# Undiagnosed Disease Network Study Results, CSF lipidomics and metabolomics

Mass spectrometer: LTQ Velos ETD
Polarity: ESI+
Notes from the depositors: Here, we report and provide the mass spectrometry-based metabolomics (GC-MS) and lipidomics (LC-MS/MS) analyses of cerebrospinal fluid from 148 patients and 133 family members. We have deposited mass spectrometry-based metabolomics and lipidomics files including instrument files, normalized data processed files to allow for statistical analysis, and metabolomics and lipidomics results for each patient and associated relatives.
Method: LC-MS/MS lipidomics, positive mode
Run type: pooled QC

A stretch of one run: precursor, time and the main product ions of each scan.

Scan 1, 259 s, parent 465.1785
[331.210;4 387.162;60 409.128;57 433.132;100]

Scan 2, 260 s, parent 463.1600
[275.008;12 351.039;20 407.102;100 463.164;28]

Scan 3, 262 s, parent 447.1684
[335.044;4 336.047;6 391.106;24 392.110;100]

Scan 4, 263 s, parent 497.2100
[97.005;17 149.036;6 167.047;9 189.031;19 197.057;50 241.062;12 245.094;100 301.156;37 314.123;5 370.185;10 371.188;5 391.107;7 401.208;53 419.219;16 440.132;11 441.134;6 447.169;12]

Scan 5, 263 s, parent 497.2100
[196.997;12 401.179;45 419.139;100 440.127;10 441.101;14 447.117;24 465.130;55 479.149;25]

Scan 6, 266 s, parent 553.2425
[465.140;15 466.177;14 493.221;5 495.162;100 535.026;5 544.033;18 544.922;7]

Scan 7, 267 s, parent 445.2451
[183.061;25 206.222;4 243.239;5 287.057;5 310.349;7 319.373;18 329.165;8 331.210;14 335.051;7 344.209;17 354.263;12 355.221;13 357.397;8 385.091;5 387.346;19 388.260;6 389.166;16 397.258;19 399.447;13 402.340;5 404.243;11 413.297;13 418.268;22 426.985;62 428.258;39 429.121;100]

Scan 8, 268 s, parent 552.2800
[409.148;5 465.182;100 466.256;5 499.453;6 534.114;6 535.339;5 543.927;25 545.970;8]

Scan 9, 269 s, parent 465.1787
[331.126;4 387.181;66 409.106;25 433.102;100]

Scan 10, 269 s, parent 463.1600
[275.008;10 351.039;20 407.102;100 463.164;23]

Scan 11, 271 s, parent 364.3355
[133.084;4 134.090;6 163.117;20 164.123;65 191.112;5 192.096;7 192.118;9 205.105;50 206.111;100 207.117;23 224.144;61 303.309;22 304.315;64 345.320;4 346.328;4]

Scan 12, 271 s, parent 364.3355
[205.118;7 206.104;11 224.108;100 225.090;6 303.297;12 304.269;26 330.298;4 331.351;51 332.272;99 344.376;4 345.295;18 346.292;17]

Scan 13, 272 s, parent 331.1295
[83.039;12 101.102;4 174.976;72 181.035;7 227.025;9 231.043;45 275.032;100 303.303;18 313.172;6 331.131;16]

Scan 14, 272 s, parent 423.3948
[121.161;6 125.147;5 167.214;8 195.184;5 213.200;8 217.106;9 221.165;6 236.771;4 240.236;45 263.224;4 279.251;4 293.010;7 332.111;5 338.845;6 345.346;6 349.175;4 351.125;6 361.210;7 363.182;26 364.257;15 365.111;46 367.258;11 377.193;17 380.197;8 381.978;10 383.139;15 384.923;6 387.270;6 393.006;7 399.836;5 401.235;5 404.134;4 405.283;100 406.314;20 414.792;12 418.266;8]

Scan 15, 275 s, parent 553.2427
[492.696;9 495.214;100 496.220;81]

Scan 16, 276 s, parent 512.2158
[327.178;5 341.202;12 449.942;8 453.365;5 465.511;6 467.219;9 470.064;6 494.363;16 495.216;100 503.608;10 506.019;8]

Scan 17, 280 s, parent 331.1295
[83.037;10 175.020;68 181.135;7 227.017;8 231.028;41 275.025;100]

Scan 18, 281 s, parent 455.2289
[215.070;11 233.116;7 243.066;4 247.096;4 261.112;19 289.106;12 331.130;100 387.192;34]

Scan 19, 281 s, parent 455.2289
[335.111;14 362.961;12 365.310;4 375.303;4 381.221;34 387.161;100 395.132;10 409.250;7 423.322;5 427.250;26 437.360;14 446.423;6]

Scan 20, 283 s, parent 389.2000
[175.015;6 176.019;4 177.019;5 232.081;4 277.072;7 332.133;30 333.136;100 389.198;14]

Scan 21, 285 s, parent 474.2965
[266.973;11 300.126;56 330.189;5 331.091;25 356.174;100 372.222;7 385.351;5 387.200;62 388.371;7 389.175;8 397.094;6 402.149;10 404.913;6 410.407;8 411.746;9 414.313;14 415.177;6 416.767;15 418.185;37 419.180;23 425.863;5 428.496;8 430.274;6 433.224;11 439.395;19 441.232;6 442.325;8 446.800;5 448.957;6 455.496;6 456.387;26 457.273;37 465.542;5 466.372;9 467.729;9 474.296;41]

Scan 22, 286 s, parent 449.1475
[147.117;5 260.992;34 337.023;55 354.190;10 392.145;4 393.086;100 449.148;45]

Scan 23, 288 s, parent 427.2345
[129.004;5 183.061;9 185.172;61 203.077;24 225.271;7 269.143;62 287.209;23 291.090;7 297.322;23 315.294;81 321.237;8 333.932;84 334.751;33 337.307;10 342.147;8 343.908;14 349.712;11 355.094;5 366.238;8 367.135;56 369.171;13 369.980;6 371.100;5 381.374;26 383.102;8 385.127;13 391.309;23 392.348;4 395.190;16 404.089;5 409.339;100 410.325;88 418.843;20]

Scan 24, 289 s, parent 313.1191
[83.025;51 138.105;11 175.011;26 227.136;9 231.053;4 257.024;100]

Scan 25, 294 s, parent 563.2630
[333.168;10 387.180;6 389.794;5 418.289;5 425.254;5 433.198;5 451.066;19 461.971;4 469.405;4 495.303;7 496.964;4 501.127;4 503.193;16 504.978;23 507.091;100 520.285;5 527.255;12 531.143;5 545.195;39 546.301;8 554.234;14 563.269;39]

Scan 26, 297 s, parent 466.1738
[104.053;5 184.039;21 425.134;6 448.365;45 449.121;100]

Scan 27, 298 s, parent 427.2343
[129.081;5 159.042;10 185.111;29 253.021;5 265.002;5 287.281;8 297.277;24 315.230;46 326.250;5 334.133;100 334.865;9 342.136;5 367.243;21 385.156;10 395.410;6 408.393;7 409.298;30 410.359;36 418.855;10]

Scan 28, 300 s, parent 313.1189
[83.029;49 175.055;27 227.151;8 231.155;4 239.143;6 253.165;13 257.074;100 271.130;6 281.282;4 285.219;5 295.227;26]

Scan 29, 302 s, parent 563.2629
[470.864;4 503.260;6 505.278;6 507.130;100 545.117;10]

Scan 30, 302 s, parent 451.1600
[165.031;16 175.015;6 231.078;8 260.992;6 262.997;5 313.120;5 321.029;6 331.130;100 339.038;14 369.182;8 377.091;44 387.193;57 394.089;6 395.100;96 433.154;54 451.162;49]

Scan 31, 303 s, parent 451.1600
[331.184;4 387.194;52 393.198;9 394.238;37 395.098;100 433.147;44]

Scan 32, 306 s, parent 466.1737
[104.117;5 184.074;10 448.491;52 449.171;100]

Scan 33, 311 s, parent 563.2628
[387.231;5 461.005;4 487.259;5 502.964;4 504.157;9 505.166;12 506.298;6 507.102;100 519.207;5 527.148;6 545.150;16]

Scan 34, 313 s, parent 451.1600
[165.031;17 175.015;5 231.078;7 260.993;6 275.067;4 313.120;5 321.029;7 331.130;100 339.040;14 369.182;7 377.091;42 387.193;53 395.101;93 433.154;51 451.164;41]

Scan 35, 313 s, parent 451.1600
[331.138;4 387.164;51 394.089;7 395.097;100 433.131;40]

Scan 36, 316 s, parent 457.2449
[156.118;100 157.143;15 250.978;66 357.233;6 372.189;11 385.031;5 390.133;72 391.011;12 397.295;15 398.274;9 399.227;20 400.039;25 401.200;8 413.422;11 415.352;5 439.051;23 439.700;6 440.430;4]

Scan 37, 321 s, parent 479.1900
[181.026;20 369.182;100 447.169;19 479.194;12]

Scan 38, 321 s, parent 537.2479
[181.025;9 369.182;100 425.056;5 447.168;15 479.138;6]

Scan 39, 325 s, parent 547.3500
[221.139;6 229.739;7 237.252;16 265.212;5 291.224;7 300.199;5 335.164;5 397.219;5 425.303;7 431.166;8 432.327;5 447.063;10 457.259;9 458.393;9 461.208;5 464.312;5 474.766;9 479.386;10 480.077;11 480.973;5 484.407;4 487.193;65 488.320;28 489.251;11 491.276;8 497.875;4 503.411;13 524.995;8 526.341;7 529.250;100 530.323;69 538.352;23 541.083;27 541.801;5]

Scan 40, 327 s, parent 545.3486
[174.134;7 243.232;5 245.089;17 259.194;5 280.773;9 345.195;4 349.314;7 444.671;29 463.296;10 472.524;32 478.485;100 487.158;13 489.312;13 510.208;4 527.393;9]
